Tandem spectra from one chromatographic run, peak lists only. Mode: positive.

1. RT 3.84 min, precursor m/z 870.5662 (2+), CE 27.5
121.366 (2), 131.070 (3), 131.487 (3), 133.086 (52), 137.060 (3), 155.071 (3), 177.113 (18), 180.865 (3), 184.074 (22), 188.427 (4), 210.625 (4), 237.067 (3), 281.331 (4), 309.280 (100), 310.283 (26), 311.295 (33), 312.299 (9), 370.363 (4), 371.232 (5), 487.280 (6), 822.333 (5).

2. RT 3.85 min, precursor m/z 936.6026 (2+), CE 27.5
133.086 (50), 148.628 (14), 177.113 (22), 244.531 (19), 309.279 (100), 385.086 (23), 623.748 (29), 714.225 (26).

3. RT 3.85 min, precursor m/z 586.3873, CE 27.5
72.004 (29), 91.953 (100), 129.861 (29), 170.122 (35), 225.212 (37), 488.163 (44).

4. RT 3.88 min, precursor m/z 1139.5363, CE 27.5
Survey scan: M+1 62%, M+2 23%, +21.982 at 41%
86.097 (9), 91.949 (3), 104.108 (3), 146.982 (5), 487.280 (6), 488.284 (4), 546.354 (5), 547.360 (4), 557.170 (2), 616.179 (100), 657.203 (2), 1139.539 (2).

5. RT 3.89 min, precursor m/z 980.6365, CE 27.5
87.045 (32), 89.060 (100), 91.952 (29), 133.086 (66), 309.280 (36), 315.255 (30), 415.783 (30).

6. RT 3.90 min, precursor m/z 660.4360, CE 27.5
89.060 (80), 91.951 (100), 133.086 (34), 158.142 (25), 184.074 (57), 311.297 (67), 621.114 (40).

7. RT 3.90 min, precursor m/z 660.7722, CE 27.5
58.930 (38), 76.038 (36), 89.060 (70), 91.949 (100), 91.955 (69), 133.087 (76), 184.075 (59), 201.884 (43), 311.298 (58), 426.741 (42), 444.957 (51).

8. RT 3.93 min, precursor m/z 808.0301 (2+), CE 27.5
111.044 (18), 133.086 (46), 144.273 (22), 184.073 (41), 225.615 (28), 242.970 (26), 400.550 (28), 484.594 (32), 487.283 (100), 546.358 (95), 716.172 (36), 720.782 (42), 739.743 (37), 842.144 (39).

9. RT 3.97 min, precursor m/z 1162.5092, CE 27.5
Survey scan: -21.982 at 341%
91.953 (100), 104.107 (34), 324.398 (20), 367.326 (20), 531.310 (23), 695.192 (23), 702.256 (25), 763.085 (21), 1094.788 (30).

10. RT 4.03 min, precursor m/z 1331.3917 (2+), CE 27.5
341.305 (2), 487.281 (80), 488.284 (13), 538.389 (4), 546.355 (100), 547.358 (19), 1069.721 (8), 1070.720 (3).

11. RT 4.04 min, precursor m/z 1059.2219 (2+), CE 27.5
146.025 (21), 173.602 (24), 184.074 (100), 263.216 (25), 524.377 (98), 525.377 (43), 532.271 (32), 546.359 (50), 546.648 (36), 583.929 (38), 1059.225 (64), 1115.360 (41).

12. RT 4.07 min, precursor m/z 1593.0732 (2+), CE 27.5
487.281 (60), 538.385 (4), 546.355 (100), 547.357 (2), 1069.721 (13).

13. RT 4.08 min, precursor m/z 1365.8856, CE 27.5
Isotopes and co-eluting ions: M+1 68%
104.107 (100), 146.982 (5), 341.307 (3), 487.281 (86), 488.285 (10), 538.388 (4), 546.355 (68), 547.359 (11), 1069.706 (3).

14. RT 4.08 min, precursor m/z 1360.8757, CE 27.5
104.107 (100), 119.064 (6), 146.982 (7), 160.905 (5), 216.059 (5), 228.167 (6), 319.165 (5), 419.989 (6), 487.282 (75), 488.281 (14), 546.356 (61), 547.353 (11), 763.903 (5), 792.221 (6), 883.172 (7), 1177.907 (5).

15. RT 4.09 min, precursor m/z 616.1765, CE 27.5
59.020 (3), 99.973 (4), 167.811 (4), 227.102 (4), 323.795 (4), 350.910 (4), 390.890 (4), 515.302 (4), 557.166 (28), 616.179 (100).

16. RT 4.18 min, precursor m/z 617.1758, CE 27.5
86.097 (26), 91.949 (12), 91.954 (12), 146.982 (84), 155.864 (6), 184.074 (100), 240.867 (7), 411.348 (8), 412.351 (24), 433.330 (11), 434.335 (29), 518.605 (7), 558.171 (11), 558.323 (11), 617.183 (82).

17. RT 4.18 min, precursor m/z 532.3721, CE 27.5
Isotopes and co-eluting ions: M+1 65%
57.028 (26), 83.009 (28), 86.097 (65), 91.951 (100), 104.107 (86), 532.378 (94).

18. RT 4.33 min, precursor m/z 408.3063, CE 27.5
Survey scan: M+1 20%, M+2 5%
81.019 (100), 91.949 (60), 91.954 (45), 192.002 (42), 250.102 (52), 250.181 (52), 262.799 (37).

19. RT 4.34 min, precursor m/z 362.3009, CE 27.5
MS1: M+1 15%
58.430 (5), 78.586 (5), 105.678 (6), 161.818 (6), 362.304 (100).

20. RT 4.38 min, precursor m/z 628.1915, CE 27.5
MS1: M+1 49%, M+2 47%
91.950 (49), 104.107 (95), 146.982 (18), 163.038 (18), 184.074 (43), 270.999 (17), 453.977 (15), 501.297 (100), 560.372 (30).

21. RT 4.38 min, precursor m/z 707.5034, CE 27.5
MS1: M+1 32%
91.952 (26), 99.016 (13), 408.215 (16), 485.340 (16), 687.706 (16), 707.503 (100).

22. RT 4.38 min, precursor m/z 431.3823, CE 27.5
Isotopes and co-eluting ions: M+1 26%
52.034 (45), 66.936 (46), 91.950 (100), 91.954 (53), 185.016 (52), 190.074 (71), 196.914 (58).

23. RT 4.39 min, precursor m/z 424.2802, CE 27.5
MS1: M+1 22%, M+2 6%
62.052 (30), 91.951 (100), 256.824 (33), 300.132 (38), 369.280 (37).

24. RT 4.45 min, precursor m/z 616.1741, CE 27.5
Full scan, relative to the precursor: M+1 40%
51.013 (10), 91.953 (27), 229.068 (12), 459.261 (12), 557.168 (35), 616.179 (100).

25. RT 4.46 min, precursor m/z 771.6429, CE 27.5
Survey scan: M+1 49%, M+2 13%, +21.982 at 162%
55.982 (25), 87.044 (44), 89.060 (97), 91.950 (100), 133.087 (36), 303.126 (35), 311.691 (34), 377.861 (35), 377.907 (34), 447.854 (31), 573.479 (35).

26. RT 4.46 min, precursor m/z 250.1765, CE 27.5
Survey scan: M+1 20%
91.951 (1), 175.918 (1), 233.106 (1), 250.178 (100).

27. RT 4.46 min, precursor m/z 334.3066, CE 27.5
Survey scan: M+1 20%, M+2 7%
91.951 (100), 95.086 (59), 111.911 (57), 120.146 (57), 130.895 (58), 198.951 (54), 317.285 (93).

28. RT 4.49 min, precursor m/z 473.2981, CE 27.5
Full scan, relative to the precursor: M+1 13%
91.952 (100), 184.846 (52), 345.970 (48), 410.132 (45), 473.302 (56).

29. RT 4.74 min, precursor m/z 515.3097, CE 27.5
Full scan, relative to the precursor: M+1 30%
53.953 (13), 62.972 (12), 91.952 (63), 146.983 (94), 179.100 (18), 369.337 (38), 477.461 (19), 496.671 (17), 515.314 (100).

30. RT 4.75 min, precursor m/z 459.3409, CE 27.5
51.038 (5), 89.986 (5), 91.949 (12), 91.954 (7), 94.083 (6), 146.982 (7), 181.846 (6), 208.011 (7), 223.859 (6), 225.877 (6), 229.273 (6), 459.343 (100).

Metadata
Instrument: Thermo Q Exactive Orbitrap
Sample: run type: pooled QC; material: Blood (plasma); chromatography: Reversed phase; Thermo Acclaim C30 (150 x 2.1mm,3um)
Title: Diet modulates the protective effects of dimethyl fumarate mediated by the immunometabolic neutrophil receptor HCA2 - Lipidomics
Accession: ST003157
